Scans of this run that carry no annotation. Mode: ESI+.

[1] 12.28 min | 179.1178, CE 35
* 57.023;6
* 75.994;1
* 81.112;2
* 94.968;1
* 104.959;2
* 129.109;10
* 129.955;4
* 132.866;37
* 137.090;7
* 137.944;20
* 142.991;10
* 147.155;52
* 151.075;42
* 156.832;1
* 158.173;21
* 161.160;100
* 162.203;14
* 169.992;20
* 170.970;7

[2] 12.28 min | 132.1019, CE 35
* 86.096;100

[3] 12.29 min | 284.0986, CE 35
* 152.044;100

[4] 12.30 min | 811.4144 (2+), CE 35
* 308.195;2
* 439.368;1
* 538.222;2
* 555.213;2
* 664.625;1
* 666.262;12
* 667.161;3
* 671.261;1
* 672.135;1
* 680.223;48
* 680.969;14
* 688.746;2
* 714.024;1
* 722.943;14
* 728.114;4
* 736.777;100
* 737.588;33
* 788.570;23
* 789.581;2
* 793.312;5
* 793.954;6
* 794.819;2
* 802.226;3
* 994.558;3
* 995.491;4
* 996.541;1
* 1065.534;5
* 1066.564;6
* 1067.640;3
* 1164.643;8
* 1165.540;17
* 1166.515;7
* 1221.580;3
* 1222.580;7
* 1223.727;3
* 1359.728;2

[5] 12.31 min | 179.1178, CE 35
* 103.104;3
* 105.126;1
* 106.901;5
* 118.023;2
* 119.124;4
* 120.083;4
* 121.109;3
* 125.081;8
* 131.955;5
* 133.091;29
* 134.096;2
* 137.048;14
* 138.093;22
* 147.112;76
* 150.011;3
* 151.087;50
* 156.194;3
* 158.112;100
* 159.097;8
* 161.143;99
* 162.026;38
* 166.933;17
* 169.908;20
* 171.034;14

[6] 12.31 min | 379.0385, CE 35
* 309.979;32
* 310.968;100

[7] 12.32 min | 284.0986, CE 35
* 152.059;100

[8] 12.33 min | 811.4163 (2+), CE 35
* 308.255;2
* 456.295;2
* 538.194;2
* 666.211;13
* 666.895;2
* 671.568;2
* 679.860;16
* 680.492;56
* 681.413;5
* 682.571;2
* 722.785;13
* 723.431;6
* 727.679;3
* 728.389;6
* 736.760;100
* 737.533;34
* 779.941;2
* 781.013;2
* 788.511;27
* 789.484;4
* 793.273;6
* 793.873;6
* 794.491;2
* 802.118;4
* 994.444;3
* 995.441;4
* 1065.427;3
* 1066.441;8
* 1067.448;2
* 1164.461;9
* 1165.546;22
* 1166.677;6
* 1221.535;5
* 1222.571;9
* 1223.573;4
* 1359.397;2

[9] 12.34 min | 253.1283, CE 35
* 73.021;3
* 83.000;1
* 91.042;4
* 96.982;14
* 98.868;5
* 109.118;4
* 110.968;6
* 116.904;5
* 123.968;2
* 124.941;2
* 127.113;14
* 129.139;3
* 136.093;38
* 145.075;30
* 147.061;9
* 151.017;23
* 163.035;100
* 167.186;2
* 176.964;3
* 179.135;5
* 184.195;3
* 190.151;3
* 193.052;6
* 196.984;16
* 199.102;11
* 208.186;89
* 209.057;7
* 211.047;7
* 212.086;4
* 216.831;12
* 225.189;24
* 228.206;5
* 235.102;90
* 236.080;45
* 238.122;18
* 249.935;5

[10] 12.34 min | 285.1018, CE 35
* 152.101;86
* 153.088;100

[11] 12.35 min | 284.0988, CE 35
* 152.060;100

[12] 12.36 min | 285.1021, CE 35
* 152.077;84
* 153.062;100

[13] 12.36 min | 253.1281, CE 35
* 85.038;4
* 106.955;3
* 109.106;5
* 113.046;2
* 127.051;13
* 129.044;3
* 133.152;6
* 136.114;24
* 145.046;14
* 147.053;3
* 150.144;2
* 152.179;6
* 153.151;1
* 154.015;2
* 160.979;4
* 163.033;100
* 168.830;4
* 178.930;2
* 187.927;4
* 188.969;4
* 192.878;13
* 199.068;16
* 207.112;33
* 208.075;68
* 211.239;7
* 212.209;2
* 213.749;3
* 216.826;21
* 218.183;2
* 225.248;18
* 229.267;6
* 233.036;2
* 235.085;57
* 236.099;43
* 244.134;17
* 245.155;5

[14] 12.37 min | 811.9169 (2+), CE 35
* 308.219;2
* 456.214;1
* 555.384;2
* 665.978;6
* 666.888;10
* 672.146;2
* 680.282;24
* 680.964;39
* 682.024;1
* 722.806;3
* 723.525;9
* 728.326;3
* 728.995;3
* 736.669;29
* 737.474;100
* 764.752;1
* 780.058;2
* 788.923;19
* 793.758;4
* 794.532;9
* 802.685;3
* 994.435;2
* 995.441;3
* 996.416;2
* 1065.575;4
* 1066.474;6
* 1067.485;4
* 1068.323;1
* 1164.682;5
* 1165.544;10
* 1166.482;15
* 1167.561;3
* 1221.461;2
* 1222.586;4
* 1223.593;6
* 1360.547;1

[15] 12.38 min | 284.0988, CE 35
* 152.063;100

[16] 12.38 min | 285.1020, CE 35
* 152.104;80
* 153.095;100

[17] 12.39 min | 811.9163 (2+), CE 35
* 308.299;3
* 456.349;2
* 539.443;2
* 658.230;2
* 666.271;10
* 666.912;12
* 667.578;3
* 672.260;2
* 680.092;26
* 680.956;52
* 681.949;3
* 683.004;2
* 722.820;6
* 723.557;12
* 728.667;5
* 736.895;65
* 737.568;100
* 738.493;5
* 789.075;29
* 790.106;2
* 794.177;13
* 802.479;7
* 994.216;2
* 995.493;3
* 996.487;4
* 1065.586;3
* 1066.480;8
* 1067.433;6
* 1164.538;7
* 1165.571;14
* 1166.570;19
* 1167.505;6
* 1221.468;3
* 1222.496;6
* 1223.556;8
* 1224.544;3

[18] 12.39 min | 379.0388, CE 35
* 310.000;31
* 310.975;100
* 361.138;1

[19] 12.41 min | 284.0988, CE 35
* 152.071;100

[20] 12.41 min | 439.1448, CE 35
* 129.998;2
* 145.185;9
* 162.988;4
* 166.173;7
* 184.082;3
* 202.905;4
* 217.952;4
* 255.097;10
* 257.087;3
* 261.172;2
* 270.949;8
* 272.298;3
* 273.303;2
* 276.847;100
* 288.769;4
* 307.243;25
* 310.164;5
* 313.217;3
* 316.313;2
* 325.092;53
* 340.186;6
* 349.197;6
* 367.152;4
* 373.088;2
* 374.314;5
* 377.304;2
* 395.952;10
* 401.305;12
* 402.428;13
* 403.263;11
* 411.052;5
* 418.192;7
* 420.486;9
* 421.198;61
* 422.118;27
* 429.942;16

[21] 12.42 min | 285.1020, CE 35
* 152.070;85
* 153.064;100

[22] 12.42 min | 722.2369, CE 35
* 223.085;30
* 307.726;43
* 323.177;23
* 542.265;79
* 544.481;33
* 580.228;100
* 580.975;77
* 586.475;25
* 594.095;37
* 596.285;29
* 606.246;19
* 619.202;16
* 624.206;17
* 658.211;90
* 668.700;40
* 677.452;10
* 680.348;56
* 699.796;43
* 704.290;17
* 713.484;40

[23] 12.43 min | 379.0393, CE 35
* 309.996;31
* 310.984;100

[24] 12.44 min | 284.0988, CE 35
* 152.045;100

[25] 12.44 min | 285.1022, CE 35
* 152.089;80
* 153.088;100

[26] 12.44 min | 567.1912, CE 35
* 284.045;100

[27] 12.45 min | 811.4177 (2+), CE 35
* 308.116;3
* 538.338;1
* 539.147;1
* 555.433;2
* 556.303;1
* 657.923;2
* 666.233;14
* 666.854;5
* 671.337;1
* 680.206;54
* 680.970;18
* 682.418;2
* 722.807;11
* 723.540;6
* 728.095;5
* 729.145;2
* 736.734;100
* 737.480;30
* 764.688;2
* 780.390;2
* 788.520;26
* 793.756;11
* 795.037;2
* 802.006;4
* 994.388;3
* 995.427;5
* 1065.488;5
* 1066.383;8
* 1067.482;3
* 1164.547;9
* 1165.562;21
* 1166.529;5
* 1221.388;3
* 1222.482;6
* 1223.548;2
* 1359.780;2

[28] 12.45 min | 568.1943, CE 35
* 244.184;3
* 271.189;2
* 275.294;5
* 284.093;100
* 285.113;41
* 324.229;5
* 349.184;1
* 360.251;1
* 385.197;1
* 388.240;1
* 406.324;2
* 407.317;6
* 412.340;3
* 420.046;7
* 420.899;2
* 434.431;3
* 435.713;2
* 436.394;2
* 439.191;3
* 507.230;2
* 524.075;3
* 532.979;2
* 534.471;2
* 538.665;1
* 549.054;2
* 550.123;8
* 559.816;6

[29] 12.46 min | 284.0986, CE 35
* 152.084;100

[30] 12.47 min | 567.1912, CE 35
* 284.004;100

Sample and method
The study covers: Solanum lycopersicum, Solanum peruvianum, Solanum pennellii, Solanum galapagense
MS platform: LTQ-FT (Thermo Fisher Scientific)
Run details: organism: Solanum galapagense; tissue: fruit; cultivar: LA1408
Data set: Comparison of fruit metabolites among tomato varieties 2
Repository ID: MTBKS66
